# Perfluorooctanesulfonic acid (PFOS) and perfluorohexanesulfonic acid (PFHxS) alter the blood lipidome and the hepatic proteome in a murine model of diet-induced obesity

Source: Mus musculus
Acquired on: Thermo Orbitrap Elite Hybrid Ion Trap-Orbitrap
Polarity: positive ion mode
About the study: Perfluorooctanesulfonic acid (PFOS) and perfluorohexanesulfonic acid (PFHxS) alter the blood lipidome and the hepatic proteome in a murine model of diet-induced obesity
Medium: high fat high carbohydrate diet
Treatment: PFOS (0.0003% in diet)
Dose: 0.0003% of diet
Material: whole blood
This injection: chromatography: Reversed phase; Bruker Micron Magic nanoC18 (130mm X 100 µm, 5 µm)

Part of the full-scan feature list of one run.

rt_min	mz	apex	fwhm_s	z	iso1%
39.39	487.359	9.9e2	30	-	-
39.46	493.313	1.1e4	13	-	-
39.46	584.375	1.2e3	18	-	-
39.46	354.624	9.6e2	21	-	-
39.50	741.194	8.0e3	121	1	68
39.50	449.287	6.3e3	15	-	-
39.50	405.262	4.3e3	15	-	-
39.50	361.234	2.4e3	11	-	-
39.50	396.068	2.1e3	11	-	-
39.50	823.536	1.1e3	9	-	-
39.50	376.260	8.7e2	25	-	-
39.52	389.112	2.3e4	13	1	18
39.52	735.484	2.3e3	35	1	41
39.52	779.511	1.8e3	27	-	-
39.52	525.179	1.1e3	18	-	-
39.56	713.503	1.6e3	18	-	-
39.61	383.204	1.3e4	11	-	-
39.61	757.529	1.4e3	23	-	-
39.61	355.497	9.1e2	24	-	-
39.67	709.166	3.9e3	197	-	-
39.67	691.458	2.7e3	34	1	47
39.67	552.018	2.3e3	242	-	-
39.67	536.966	1.8e3	135	-	-
39.67	609.987	1.5e3	134	-	-
39.67	713.106	1.3e3	39	-	-
39.67	768.552	1.2e3	33	-	-
39.67	669.477	1.1e3	16	-	-
39.67	355.521	1.0e3	31	-	-
39.67	780.552	9.9e2	60	-	-
39.67	375.102	9.4e2	23	-	-
39.71	550.022	8.7e3	201	-	-
39.71	460.951	7.4e3	248	1	36
39.71	404.961	4.5e3	204	-	-
39.71	637.107	3.4e3	129	1	46
39.71	647.432	3.3e3	22	1	31
39.71	544.338	2.2e3	43	-	-
39.71	620.097	1.4e3	89	-	-
39.71	813.618	1.4e3	14	-	-
39.71	515.354	1.3e3	9	-	-
39.71	650.521	8.9e2	20	-	-
